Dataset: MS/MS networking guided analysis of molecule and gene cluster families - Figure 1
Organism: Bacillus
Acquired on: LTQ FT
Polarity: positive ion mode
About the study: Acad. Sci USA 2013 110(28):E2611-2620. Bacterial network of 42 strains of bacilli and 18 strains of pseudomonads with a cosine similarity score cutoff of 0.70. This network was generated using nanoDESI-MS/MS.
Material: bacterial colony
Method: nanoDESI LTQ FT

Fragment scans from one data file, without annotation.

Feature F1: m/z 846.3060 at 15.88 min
big peaks: 828.351	827.317	325.015. mid-size peaks: 829.321	730.286	638.137	699.102	503.144	676.056	698.018	799.144	639.046	785.479	689.203.

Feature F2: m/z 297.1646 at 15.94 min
big peaks: 278.186	252.176	279.200	230.083	208.052	225.198	226.168. mid-size peaks: 280.216	156.101	253.166	250.314	251.230	254.168	164.154.

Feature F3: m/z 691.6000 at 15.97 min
big peaks: 510.228	630.320	528.256. mid-size peaks: 509.187	672.276	527.246	631.283	511.193	629.655	348.107	673.230	674.141	529.343	366.242.

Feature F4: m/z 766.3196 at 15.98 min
big peaks: 262.091	748.209	747.282	749.346. mid-size peaks: 422.967	722.232	691.263	721.350	424.156	646.129	648.159	736.224	636.075	689.285.

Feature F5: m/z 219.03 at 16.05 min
big peaks: 200.104	118.149. mid-size peaks: 201.230	173.107	148.147. small peaks: 138.163	209.961.

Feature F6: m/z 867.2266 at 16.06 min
big peaks: 807.314	705.246. mid-size peaks: 849.405	848.397	687.234	808.280	850.420	659.979	719.194	847.452	524.308	749.634	746.132	820.270.

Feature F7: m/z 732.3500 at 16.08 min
big peaks: 715.186	714.255	713.189	389.084. mid-size peaks: 584.144	390.150	671.367	585.243	612.113	658.099	611.109	617.169	646.920	647.948.

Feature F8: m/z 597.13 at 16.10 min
big peaks: 578.223	579.171	405.186. mid-size peaks: 580.163	515.269	434.482	587.097	468.420	512.048	553.249	506.213	406.064	552.263	512.994.

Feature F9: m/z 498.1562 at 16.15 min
big peaks: 480.258	479.350	481.149. mid-size peaks: 377.065	438.859	174.853	437.259	378.143	414.068	463.204	454.203	351.242	337.155	369.234.

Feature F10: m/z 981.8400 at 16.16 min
big peaks: 963.396	964.552. mid-size peaks: 962.332	638.059	774.995	908.177	639.695	921.821	877.811	919.995	687.215	849.732	933.853	859.934.

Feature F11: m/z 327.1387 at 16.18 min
big peaks: 308.142	156.098	309.134. mid-size peaks: 158.174	157.115	282.139	310.227	318.035	283.023	241.943	258.995	267.137	281.112	211.221.

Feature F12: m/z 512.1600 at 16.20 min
big peaks: 392.256	452.116. mid-size peaks: 494.192	374.124	493.168	365.094	305.125	502.701. small peaks: 391.121	451.482	437.083	428.162	466.034	495.225.
